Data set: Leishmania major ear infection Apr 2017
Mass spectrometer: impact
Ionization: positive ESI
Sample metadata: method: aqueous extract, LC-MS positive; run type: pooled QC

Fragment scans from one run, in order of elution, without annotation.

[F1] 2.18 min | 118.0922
118.0923 16
116.0155 7
115.0110 10
113.0075 27
104.0012 100
103.9608 8
103.0661 6
97.0029 30
94.9969 30
79.9876 7

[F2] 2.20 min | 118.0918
118.0912 30
115.0108 5
113.0051 5
105.9991 4
104.1084 3
104.0025 100
97.0012 12
95.1208 4
94.9980 5
78.9894 4

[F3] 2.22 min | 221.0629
221.0598 18
186.0931 36
185.0847 42
176.1333 7
159.0827 10
109.0795 7
108.0742 100
107.0669 25
84.9677 20
79.0360 7

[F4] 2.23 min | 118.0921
118.0883 14
104.0026 100
99.0092 3
98.0021 21
94.9919 21
78.9929 4

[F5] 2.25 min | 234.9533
234.9541 100
216.9474 14
213.9295 12
203.9408 28
201.9399 9
173.0605 10
169.9374 16
130.0721 11
84.0910 11
75.0340 9

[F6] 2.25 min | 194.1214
194.1220 22
188.9736 12
152.9570 8
135.0496 100
120.0872 9
118.9228 8
107.0544 58
86.1001 8
79.0601 8
77.0477 9

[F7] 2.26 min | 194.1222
194.1210 33
188.9717 12
164.9882 12
154.9839 6
146.9977 6
136.9366 6
136.0544 11
135.0494 100
121.0898 7
107.0553 78

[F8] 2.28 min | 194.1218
194.1213 52
190.9654 7
176.9836 7
174.9597 7
151.9553 6
135.0490 100
120.9829 7
107.0554 47
88.0429 6
84.9667 11

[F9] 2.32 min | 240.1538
147.0596 22
120.0843 19
116.0781 18
110.0770 100
103.0628 18
97.0719 37
93.0534 20
86.1034 27
84.0871 55
83.0683 33

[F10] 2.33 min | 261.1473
130.0974 14
120.0866 31
112.0834 9
110.0765 21
86.1030 31
86.0820 9
85.0911 12
84.0882 65
84.0520 100
83.0685 11

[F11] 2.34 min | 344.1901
136.0811 15
129.1081 44
120.0874 39
119.0509 10
110.0768 72
102.0608 9
86.1035 40
85.0909 29
84.0874 100
84.0510 50

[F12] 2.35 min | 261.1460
244.1172 7
147.1201 6
120.0863 13
110.0783 19
110.0650 8
107.0539 6
95.0655 9
86.1031 37
84.0880 22
84.0516 100

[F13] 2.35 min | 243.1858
195.1396 11
184.1759 10
158.0627 9
128.1137 10
123.1231 28
102.0974 100
86.1061 20
85.0354 34
84.0874 67
81.0770 47

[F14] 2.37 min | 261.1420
175.1234 13
146.0689 21
130.0713 26
129.1070 17
120.0865 52
110.0773 26
95.0570 15
86.1043 86
84.0891 60
84.0510 100

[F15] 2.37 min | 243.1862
141.1065 15
123.1221 19
110.0761 19
103.0981 13
102.0986 44
93.0527 25
85.0360 100
84.0879 53
81.0768 20
79.0610 20

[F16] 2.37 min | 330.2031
217.1219 14
130.0929 13
129.1094 54
116.0770 14
110.0781 42
86.1032 89
85.0890 12
84.0881 100
84.0496 40
83.0667 13

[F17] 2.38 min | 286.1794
229.1532 17
185.0997 17
181.1027 16
159.0932 16
129.1063 21
127.0922 19
120.0845 28
110.0772 73
86.1042 61
84.0878 100

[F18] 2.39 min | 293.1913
129.1075 24
120.0864 59
110.0777 60
102.0971 23
91.0631 24
86.1042 41
84.0879 100
84.0511 46
82.0723 20
81.0777 25

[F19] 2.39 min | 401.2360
175.1254 15
136.0825 10
129.1079 42
127.0928 14
120.0872 41
116.0766 15
110.0773 64
86.1031 87
84.0879 100
84.0506 43

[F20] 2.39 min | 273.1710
135.0871 21
130.0710 18
129.1073 72
127.0366 22
120.0869 40
110.0756 26
97.0192 18
86.1046 39
84.0877 100
84.0515 61

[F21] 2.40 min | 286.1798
186.1063 16
130.0956 22
120.0853 19
110.0773 100
93.0778 10
86.1027 42
84.0877 62
84.0532 12
83.0677 13
81.0527 10

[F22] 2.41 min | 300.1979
187.1095 13
137.0626 13
136.0677 100
120.0863 34
110.0778 26
102.0983 29
93.0521 16
86.1031 18
84.0881 58
81.0784 15

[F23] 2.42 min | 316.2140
316.2143 13
128.1126 9
123.1231 22
115.0438 8
110.0773 23
102.0975 100
95.0922 8
86.1028 13
84.0876 59
81.0769 38

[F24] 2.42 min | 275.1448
275.1459 46
234.9526 32
132.0172 39
107.0566 34
96.0867 33
91.0615 100
86.0122 76
84.0875 72
84.0513 55
81.0767 59

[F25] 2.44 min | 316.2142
316.2139 12
123.1219 19
120.0826 10
110.0766 17
102.0981 100
95.0929 10
86.1027 21
84.0878 67
81.0780 58
79.0623 15

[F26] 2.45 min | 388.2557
371.2275 19
187.1126 13
129.1077 32
120.0886 32
110.0785 96
103.0622 13
88.0471 19
86.1036 100
84.0873 80
84.0506 34

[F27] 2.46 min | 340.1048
164.0752 100
162.0589 46
129.1075 13
122.0661 18
120.0860 14
110.0755 17
86.1037 16
85.0345 22
84.0881 22
84.0505 17

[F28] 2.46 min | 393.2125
393.2090 58
136.0807 30
129.1073 42
120.0874 90
110.0771 49
91.0620 23
86.1034 60
84.0876 100
84.0503 39
83.0667 28

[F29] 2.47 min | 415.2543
202.1125 25
184.0774 16
145.0561 23
129.1072 17
123.1228 14
110.0773 28
95.0683 17
86.1040 100
84.0876 56
84.0525 15

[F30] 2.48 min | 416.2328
416.2354 11
202.1069 15
145.0546 20
136.0665 14
129.1108 28
120.0858 19
110.0770 29
86.1032 100
84.0875 51
84.0516 34
